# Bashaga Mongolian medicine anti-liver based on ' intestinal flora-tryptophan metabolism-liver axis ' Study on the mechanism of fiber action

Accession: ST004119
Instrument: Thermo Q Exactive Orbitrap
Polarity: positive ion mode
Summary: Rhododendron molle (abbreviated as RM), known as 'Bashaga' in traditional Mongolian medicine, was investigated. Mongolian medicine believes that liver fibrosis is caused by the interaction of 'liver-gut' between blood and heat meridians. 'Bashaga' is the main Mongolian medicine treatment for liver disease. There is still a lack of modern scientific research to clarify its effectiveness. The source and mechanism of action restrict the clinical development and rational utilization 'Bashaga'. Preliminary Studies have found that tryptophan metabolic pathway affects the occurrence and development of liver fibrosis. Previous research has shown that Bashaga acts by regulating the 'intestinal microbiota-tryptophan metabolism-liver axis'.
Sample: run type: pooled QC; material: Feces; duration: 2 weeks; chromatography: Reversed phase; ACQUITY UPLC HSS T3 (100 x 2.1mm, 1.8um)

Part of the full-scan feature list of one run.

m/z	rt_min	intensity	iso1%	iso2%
151.0756	7.77	1.6e5	-	-
131.1630	7.81	1.6e6	-	-
608.4311	7.81	6.8e5	-	-
265.1799	7.81	2.4e5	-	-
396.3321	7.84	4.8e5	-	-
440.3588	7.84	4.6e5	-	-
267.2319	7.84	4.6e5	24	-
312.3626	7.84	4.3e5	-	-
291.2531	7.84	4.2e5	-	-
130.1538	7.84	1.8e5	-	-
441.3002	7.88	1.8e6	33	-
455.3523	7.88	1.0e6	30	-
490.2908	7.88	6.7e5	-	-
455.3156	7.88	6.1e5	27	-
312.2535	7.88	5.6e5	-	-
630.4416	7.88	5.5e5	-	-
399.3258	7.88	4.4e5	-	-
359.2945	7.92	2.2e6	-	-
396.2045	7.92	1.3e6	-	-
394.2041	7.92	1.1e6	20	-
353.1776	7.92	9.8e5	-	-
175.1484	7.92	8.9e5	-	-
179.1432	7.92	8.7e5	19	-
189.1640	7.92	8.2e5	-	-
161.1327	7.92	7.8e5	-	-
207.1746	7.92	7.5e5	-	-
197.1539	7.92	6.8e5	-	-
147.1170	7.92	6.7e5	-	-
211.1695	7.92	6.1e5	-	-
439.3211	7.92	6.0e5	-	-
149.1327	7.92	5.4e5	-	-
398.2000	7.92	5.4e5	-	-
225.1851	7.92	5.4e5	-	-
163.1483	7.92	5.1e5	-	-
437.3414	7.92	5.1e5	29	-
165.1276	7.92	5.1e5	-	-
135.1170	7.92	4.8e5	-	-
181.1590	7.92	4.7e5	-	-
185.1539	7.92	4.6e5	-	-
199.1695	7.92	4.2e5	-	-
221.2265	7.92	4.1e5	-	-
377.2696	7.92	4.0e5	-	-
151.1120	7.92	3.9e5	-	-
171.1381	7.92	3.7e5	-	-
466.3305	7.92	3.7e5	-	-
309.2424	7.92	3.6e5	-	-
111.1173	7.92	3.6e5	-	-
121.1015	7.92	3.5e5	-	-
167.1433	7.92	3.3e5	-	-
210.1329	7.92	3.3e5	-	-
378.2317	7.92	3.1e5	-	-
183.1382	7.92	3.0e5	-	-
139.1119	7.92	2.8e5	-	-
463.3421	7.92	2.7e5	-	-
179.1796	7.92	2.7e5	-	-
506.3249	7.92	2.7e5	-	-
786.4480	7.92	2.7e5	-	-
123.1171	7.92	2.5e5	-	-
169.1224	7.92	2.5e5	-	-
125.1328	7.92	2.5e5	-	-
125.0964	7.92	2.3e5	-	-
153.1276	7.92	2.3e5	-	-
155.1068	7.92	2.2e5	-	-
157.1225	7.92	2.1e5	-	-
165.1640	7.92	2.1e5	-	-
137.0963	7.92	1.9e5	-	-
141.0911	7.92	1.8e5	-	-
105.0704	7.92	1.8e5	-	-
239.2007	7.92	1.7e5	-	-
133.0332	7.92	1.6e5	-	-
137.1326	7.92	1.6e5	-	-
195.1747	7.92	1.4e5	-	-
357.1733	7.95	9.5e5	-	-
453.3365	7.95	6.4e5	-	-
586.4160	7.95	6.2e5	-	-
394.1815	7.95	3.4e5	-	-
415.3033	7.95	2.9e5	-	-
293.2477	7.95	2.4e5	-	-
231.2111	7.95	2.4e5	-	-
195.1383	7.95	1.9e5	-	-
392.1729	7.95	1.9e5	-	-
107.0861	7.95	1.5e5	-	-
385.3100	7.95	1.5e5	-	-
459.3103	7.95	1.4e5	-	-
322.2742	7.99	1.6e6	-	-
306.2793	7.99	1.2e6	23	-
478.2932	7.99	9.2e5	-	-
603.4254	7.99	4.6e5	-	-
112.5197	7.99	4.2e5	-	-
375.3260	7.99	3.9e5	-	-
464.3460	7.99	2.2e5	-	-
351.2509	8.02	1.4e6	22	-
542.3901	8.02	8.4e5	-	-
717.3958	8.02	6.4e5	40	-
481.2928	8.02	5.9e5	-	-
200.2279	8.02	5.1e5	-	-
453.3579	8.02	2.4e5	-	-
418.2693	8.02	1.9e5	-	-
431.3149	8.02	1.8e5	-	-
163.0755	8.02	1.8e5	-	-
185.0077	8.02	1.5e5	-	-
443.3168	8.02	1.4e5	-	-
510.3554	8.06	1.4e6	-	-
484.3426	8.06	1.4e6	31	-
391.3361	8.06	5.6e5	-	-
501.3557	8.06	5.5e5	32	-
312.6872	8.06	5.4e5	-	-
225.0911	8.06	5.4e5	-	-
389.2483	8.06	2.7e5	55	-
203.1067	8.06	2.5e5	-	-
367.2635	8.06	2.3e5	-	-
461.3632	8.06	1.7e5	-	-
739.3768	8.06	1.7e5	-	-
409.3317	8.10	1.6e6	-	-
453.3191	8.10	1.3e6	-	-
498.3641	8.10	1.1e6	-	-
548.3712	8.10	7.7e5	34	-
371.2948	8.10	3.3e5	-	-
579.2936	8.10	2.9e5	-	-
485.3259	8.10	2.6e5	-	-
601.3333	8.10	2.2e5	-	-
365.1363	8.10	1.7e5	-	-
193.0068	8.10	1.6e5	-	-
160.9838	8.10	1.5e5	-	-
357.2789	8.13	1.1e6	33	-
508.3766	8.13	5.8e5	39	-
209.1902	8.13	4.7e5	-	-
282.9105	8.13	3.6e5	-	-
146.0603	8.17	1.5e6	-	-
454.3378	8.17	1.2e6	24	-
109.5221	8.17	1.2e6	-	-
421.3467	8.17	1.2e6	36	-
497.3243	8.17	1.2e6	35	-
110.5222	8.17	1.1e6	-	-
192.0657	8.17	1.0e6	-	-
548.3380	8.17	6.2e5	45	-
112.5200	8.17	5.8e5	-	-
588.3296	8.17	4.0e5	-	-
141.9588	8.17	3.4e5	-	-
174.0553	8.17	2.2e5	-	-
140.9514	8.17	1.8e5	-	-
199.9756	8.17	1.8e5	-	-
440.3243	8.17	1.7e5	-	-
381.3151	8.17	1.7e5	-	-
243.0025	8.17	1.7e5	-	-
180.9899	8.17	1.6e5	-	-
224.0116	8.17	1.5e5	-	-
349.2351	8.21	6.1e5	20	-
363.2896	8.21	6.0e5	-	-
566.3483	8.21	3.5e5	-	-
316.1834	8.21	2.3e5	-	-
391.2845	8.21	1.8e5	-	-
459.2935	8.21	1.7e5	-	-
354.9320	8.21	1.6e5	-	-
423.3259	8.24	1.5e6	29	-
383.2946	8.24	1.4e6	-	-
177.1640	8.24	9.5e5	-	-
401.3052	8.24	9.1e5	-	-
369.2790	8.24	8.3e5	-	-
774.4842	8.24	8.0e5	37	-
747.4427	8.24	3.6e5	43	-
471.3471	8.24	3.4e5	-	-
374.7270	8.24	3.3e5	-	-
399.2720	8.24	3.1e5	-	-
247.1692	8.24	3.1e5	-	-
760.5052	8.24	2.1e5	-	-
251.1642	8.24	2.1e5	-	-
187.1484	8.24	2.0e5	-	-
410.3116	8.28	1.4e6	-	-
495.3085	8.28	9.1e5	29	-
355.2844	8.28	8.7e5	-	-
319.2246	8.28	8.2e5	-	-
395.2770	8.28	6.2e5	-	-
485.3087	8.28	2.4e5	-	-
130.1541	8.28	2.3e5	-	-
385.3460	8.28	1.9e5	-	-
844.4901	8.28	1.6e5	-	-
156.0423	8.28	1.5e5	-	-
409.3315	8.31	2.2e6	-	-
351.2894	8.31	1.6e6	-	-
391.3209	8.31	6.5e5	-	-
285.2788	8.31	1.9e5	-	-
515.3195	8.35	1.4e6	34	-
452.3136	8.35	1.1e6	-	-
366.2854	8.35	9.8e5	17	-
361.2739	8.35	7.2e5	-	-
331.2845	8.35	6.6e5	-	-
200.2281	8.35	5.7e5	-	-
482.3246	8.35	5.4e5	-	-
359.2582	8.35	4.9e5	-	-
375.2521	8.35	2.1e5	-	-
377.2642	8.35	2.1e5	-	-
296.2586	8.39	1.7e6	-	-
357.2789	8.39	1.1e6	-	-
313.2738	8.39	1.1e6	18	-
401.2689	8.39	8.4e5	-	-
400.2609	8.39	8.2e5	-	-
267.1956	8.39	7.5e5	-	-
437.2301	8.39	7.1e5	-	-
422.2430	8.39	6.0e5	-	-
